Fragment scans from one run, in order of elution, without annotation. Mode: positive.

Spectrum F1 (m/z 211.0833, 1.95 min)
strong (>30%): 211.082
medium (5-30%): 97.059 193.070 193.117 153.086 69.066
weak (<5%): 169.073 111.996 140.111 81.065 55.051 107.056

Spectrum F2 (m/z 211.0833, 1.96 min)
strong (>30%): 211.082 169.072 193.068
medium (5-30%): 167.051 57.066 168.061 123.071 98.054 194.072 192.059 137.089 56.017

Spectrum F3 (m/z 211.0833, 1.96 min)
strong (>30%): 169.069 140.045 115.049
medium (5-30%): 193.067 167.054 130.057 55.012 192.061 166.054 142.058 116.046 89.035 170.070 168.069 192.149

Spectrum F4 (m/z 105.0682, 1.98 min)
strong (>30%): 77.026 79.041 103.041
medium (5-30%): 51.011 78.029

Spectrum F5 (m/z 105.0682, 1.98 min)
strong (>30%): 51.012 77.027
medium (5-30%): 50.003 78.030 65.025 62.003 89.026 52.015
weak (<5%): 66.033 75.007

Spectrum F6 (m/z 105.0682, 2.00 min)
strong (>30%): 77.025 79.042
medium (5-30%): 51.012 103.037 81.048 78.030

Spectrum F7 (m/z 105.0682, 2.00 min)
strong (>30%): 51.013 77.026
medium (5-30%): 52.017 65.026 53.026 75.013 90.032

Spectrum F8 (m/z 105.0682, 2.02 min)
strong (>30%): 77.032
medium (5-30%): 79.047 51.017 78.036 103.046 55.012
weak (<5%): 65.034 53.032

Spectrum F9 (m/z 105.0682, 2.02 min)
strong (>30%): 51.017 77.031
medium (5-30%): 52.024 90.037 50.008 64.019
weak (<5%): 103.045 53.030 55.014 91.047

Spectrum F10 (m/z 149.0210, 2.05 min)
strong (>30%): 135.134 124.095 69.089 83.068 107.067
medium (5-30%): 70.085 55.038

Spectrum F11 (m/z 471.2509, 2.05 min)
strong (>30%): 283.174 311.165 311.200 97.124 312.189 367.227 339.192 164.025 325.177 269.163 297.158 297.179 270.168
medium (5-30%): 255.142 225.130 353.228 431.251 399.246 442.270 319.169 284.177 355.108

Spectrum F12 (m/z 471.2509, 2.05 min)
strong (>30%): 325.176 367.230 293.202 105.087 183.114 75.061
medium (5-30%): 211.119 297.187 340.204 120.984 184.092 215.137 398.233 197.093 298.192 345.081 241.097
weak (<5%): 210.051

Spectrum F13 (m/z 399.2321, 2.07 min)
strong (>30%): 94.073 155.069 183.097 267.151
medium (5-30%): 67.053 57.034

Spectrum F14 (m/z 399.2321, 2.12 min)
strong (>30%): 399.236
medium (5-30%): 267.156
weak (<5%): 268.161 239.130 129.052 155.063

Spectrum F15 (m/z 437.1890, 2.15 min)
strong (>30%): 437.187
medium (5-30%): 87.043 268.256 416.191 191.139
weak (<5%): 162.054 331.215 377.235 433.941

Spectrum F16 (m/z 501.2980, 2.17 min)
strong (>30%): 501.302
medium (5-30%): 341.195
weak (<5%): 258.178 99.084 401.211 327.196 342.200 333.191

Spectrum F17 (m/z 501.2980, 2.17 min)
strong (>30%): 341.191
medium (5-30%): 342.193 501.294 171.064 95.080 313.162
weak (<5%): 231.143

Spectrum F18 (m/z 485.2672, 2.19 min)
strong (>30%): 485.273
medium (5-30%): 427.210
weak (<5%): 445.223 353.179 470.235 468.328 483.238

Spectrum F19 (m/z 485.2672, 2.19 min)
strong (>30%): 485.269 445.229
medium (5-30%): 325.160 83.086 125.092 325.263 164.010 297.123 161.030 427.226
weak (<5%): 199.128 312.295 325.191 445.148 446.082 151.144 446.812 371.682 159.058 297.171 439.729

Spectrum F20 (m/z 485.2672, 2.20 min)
strong (>30%): 325.157 183.061 72.088 445.293 431.292 87.041 325.266 139.104 121.103 123.112 297.134 383.180
medium (5-30%): 83.045 155.062 460.325 353.179 326.283 169.160 159.060 311.149 55.054

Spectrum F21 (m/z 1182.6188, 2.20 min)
strong (>30%): 1182.624
medium (5-30%): 892.828
weak (<5%): 1122.631 716.520 1095.662 1176.925 1179.661 1048.544 1119.621 1069.134

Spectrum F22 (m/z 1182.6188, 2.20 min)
strong (>30%): 1182.630
medium (5-30%): 705.499 1119.656 716.538 233.155 575.491 1114.541 313.967 791.465
weak (<5%): 1180.795 514.203 1175.597 619.301 360.166 941.644 714.475 1177.020 928.407 577.308 973.468 730.545 861.359

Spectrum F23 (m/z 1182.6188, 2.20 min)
strong (>30%): 1182.629 1118.623
medium (5-30%): 987.528 586.310 817.246 1119.623 196.128 173.014 529.159 1007.493 449.177 599.487 642.152 1120.604 575.524 597.370 57.069 1005.558 1138.560 417.235 790.387 1019.568

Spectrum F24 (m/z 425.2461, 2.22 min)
strong (>30%): 425.248
medium (5-30%): 409.312 357.139 58.071 195.133 293.169
weak (<5%): 178.112 215.193 85.101 285.099 266.176 133.084 298.164 283.182 126.095 247.131 89.058 344.040 410.334 177.109 414.056

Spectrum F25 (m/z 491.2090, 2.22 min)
strong (>30%): 491.213
medium (5-30%): 394.201 346.208 394.233 123.089 435.163 416.269 431.179 358.162 423.211 450.241 473.200 437.219 219.144 72.078 247.139 395.214 485.348 248.138
weak (<5%): 189.109 437.314 465.293

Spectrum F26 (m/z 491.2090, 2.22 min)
strong (>30%): 120.078 219.144 264.091
medium (5-30%): 175.113 99.041 72.079 123.089 169.093 263.077 174.094 273.160 352.135 171.153 81.065 333.166 139.106 163.031 319.161 300.032 166.044 213.151 358.169

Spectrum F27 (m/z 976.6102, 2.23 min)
strong (>30%): 976.622
weak (<5%): 140.064 568.423 925.096 971.547 947.800 973.283 859.607 824.321

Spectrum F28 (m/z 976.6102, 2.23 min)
strong (>30%): 976.621
weak (<5%): 140.066 618.376 526.299 948.754 487.249 731.621 971.708 793.249 443.239 809.517 844.085 970.316 597.827 971.542

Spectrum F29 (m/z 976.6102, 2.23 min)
strong (>30%): 976.618
medium (5-30%): 140.068
weak (<5%): 948.615 452.192 498.244 842.509 848.501 694.417 500.275 424.008 448.291 520.250 513.181 335.172 400.200 580.263 971.355 294.933 573.385 972.215 974.338 733.423

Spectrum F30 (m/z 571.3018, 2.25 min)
strong (>30%): 571.310
medium (5-30%): 297.134 89.058 284.217
weak (<5%): 325.163 411.227 411.194 57.071 133.092 185.188 297.167 555.403 175.097 383.191 183.071 415.252 298.129 256.219 291.154 269.144 283.212 489.270

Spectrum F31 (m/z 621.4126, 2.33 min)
strong (>30%): 621.419
weak (<5%): 86.096 314.175 594.593 331.168

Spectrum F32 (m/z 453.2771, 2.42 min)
strong (>30%): 453.283
weak (<5%): 437.368 318.193 319.197 400.165 408.294 225.140 84.083

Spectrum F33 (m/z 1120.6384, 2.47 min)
strong (>30%): 1120.646
weak (<5%): 1007.603 1076.626 951.995 419.259 336.155 920.565 520.270 1116.434 1106.989

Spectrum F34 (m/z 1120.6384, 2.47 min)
strong (>30%): 1120.655
weak (<5%): 781.508 878.207 588.328 674.802 381.176 977.548 877.440 1007.526

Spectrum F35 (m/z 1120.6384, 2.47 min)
strong (>30%): 1120.645
weak (<5%): 1035.626 746.428 1104.597 1022.565 1007.561 781.431 724.437 606.405 413.909 566.270 460.291 668.341 892.508 874.512 983.567 803.465 959.545 967.444 653.381 1008.564 760.501

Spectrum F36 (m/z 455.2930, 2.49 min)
strong (>30%): 455.299
medium (5-30%): 267.153
weak (<5%): 89.059 295.192 91.062 178.114 112.125 245.234 90.061 211.129 244.235 268.149

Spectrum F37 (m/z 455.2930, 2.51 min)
strong (>30%): 455.296
medium (5-30%): 438.340
weak (<5%): 239.133 438.363 265.252

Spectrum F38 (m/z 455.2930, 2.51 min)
strong (>30%): 455.300
medium (5-30%): 267.169 424.240 211.140
weak (<5%): 89.056 221.145 297.192

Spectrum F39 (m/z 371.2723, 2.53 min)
strong (>30%): 371.286
weak (<5%): 371.347 371.741

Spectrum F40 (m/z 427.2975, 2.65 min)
strong (>30%): 427.302
medium (5-30%): 267.154
weak (<5%): 113.064 425.420 149.134 253.113 126.098

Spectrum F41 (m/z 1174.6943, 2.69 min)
strong (>30%): 1174.701
weak (<5%): 1167.733 1168.685 1126.123 711.116 870.867 974.577 433.272 629.336

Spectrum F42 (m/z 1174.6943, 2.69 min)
strong (>30%): 1174.698
weak (<5%): 900.419 1061.615 736.436 802.406 819.446 1043.584 490.293 1062.577 1167.105 1126.507 1159.459 1062.622 718.392 1063.986 563.347 605.350

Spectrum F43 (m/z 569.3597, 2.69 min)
strong (>30%): 569.366
weak (<5%): 325.194 409.257 495.319 553.176 340.206 59.060 554.428 527.333 211.086 514.343 284.219

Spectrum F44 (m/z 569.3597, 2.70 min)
strong (>30%): 325.195 409.252 267.155 381.232
medium (5-30%): 569.359 410.258 183.095 155.063 382.220 269.153 86.098 353.188 135.112 211.094 239.119 371.199 89.055 195.074 381.276 437.284 326.203 470.269

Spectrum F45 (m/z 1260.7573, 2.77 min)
strong (>30%): 1260.770
weak (<5%): 1148.667 358.339 600.827 1256.604 1259.228 1147.673 879.739 749.512

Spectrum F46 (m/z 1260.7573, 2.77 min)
strong (>30%): 1260.772
medium (5-30%): 1149.690
weak (<5%): 1148.666 125.068 1060.751 1149.074 1253.433 1035.619 1256.150 1254.241 1150.703 1223.801 1148.746 526.647 740.512 683.425 1254.792 1255.417 1036.621

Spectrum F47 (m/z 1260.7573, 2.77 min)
strong (>30%): 1260.762
medium (5-30%): 1148.665 1149.666
weak (<5%): 492.289 1151.664 493.295 748.471 770.821 816.498 312.039 1150.669 446.875 1149.870 1252.955 1150.733 713.483 1147.668 468.081 1139.599 1257.831 1253.690 981.553

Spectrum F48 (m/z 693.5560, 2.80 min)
strong (>30%): 693.566
weak (<5%): 552.503 257.175

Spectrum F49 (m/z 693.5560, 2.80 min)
strong (>30%): 693.565
weak (<5%): 552.494 72.092 112.076 261.823 181.093 552.519

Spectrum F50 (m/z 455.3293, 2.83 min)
strong (>30%): 455.335
weak (<5%): 455.466 455.523

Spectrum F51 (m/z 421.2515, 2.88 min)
strong (>30%): 421.255
medium (5-30%): 99.114 283.165
weak (<5%): 419.217 281.153

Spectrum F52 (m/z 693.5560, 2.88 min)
strong (>30%): 309.268 445.274 535.331 311.295 325.193 395.238 172.919 357.200 377.217 409.287 519.358

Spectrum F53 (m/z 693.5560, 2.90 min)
strong (>30%): 693.563
weak (<5%): 552.488 81.032 690.288 639.009

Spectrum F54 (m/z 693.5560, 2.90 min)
strong (>30%): 693.562
weak (<5%): 96.090 299.181 551.493

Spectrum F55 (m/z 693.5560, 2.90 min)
strong (>30%): 693.562
weak (<5%): 183.147 524.572 637.324 181.081 222.151 465.236 465.325 609.367 689.494 421.257 471.296 549.246 689.413

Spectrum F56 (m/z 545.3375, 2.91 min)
strong (>30%): 545.343
medium (5-30%): 199.130 99.118 445.267 289.128
weak (<5%): 381.122 205.079 529.405 227.171 324.836 319.221

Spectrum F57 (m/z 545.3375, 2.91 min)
strong (>30%): 545.343
medium (5-30%): 205.086 183.058 401.274 347.171 377.217 375.217 376.214
weak (<5%): 233.119 404.245 418.273 261.140 177.119 487.368

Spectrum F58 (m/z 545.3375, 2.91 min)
strong (>30%): 205.078
medium (5-30%): 62.981 211.122 235.114 482.238 81.067 510.397 99.042 215.098 253.135 325.275 435.319 96.014 233.114 375.183
weak (<5%): 178.072

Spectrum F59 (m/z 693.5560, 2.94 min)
strong (>30%): 693.561
weak (<5%): 552.518 87.044 361.249 553.354 546.340 263.072

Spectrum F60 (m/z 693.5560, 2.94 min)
strong (>30%): 693.561
weak (<5%): 81.069 468.299 340.357 509.348 595.360 353.223 553.362 479.218 70.073 660.301 691.975 689.993 381.715 690.375 658.314 577.758

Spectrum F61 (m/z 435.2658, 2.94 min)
strong (>30%): 435.269
medium (5-30%): 125.097 381.230
weak (<5%): 433.038

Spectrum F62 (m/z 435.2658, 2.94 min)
strong (>30%): 435.266
medium (5-30%): 181.126

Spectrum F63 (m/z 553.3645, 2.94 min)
strong (>30%): 409.253 267.152 553.370 239.128
medium (5-30%): 410.265 337.234 111.077 309.211 425.278 338.233 381.223 487.199 64.975 411.273 181.042 268.156 437.281 537.230 241.130 111.044 393.249 382.232

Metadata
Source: Antarctic bacteria
Instrument: Agilent QTOF
Sample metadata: medium: CGA; treatment: sodium nitroprusside (SNP)
Title: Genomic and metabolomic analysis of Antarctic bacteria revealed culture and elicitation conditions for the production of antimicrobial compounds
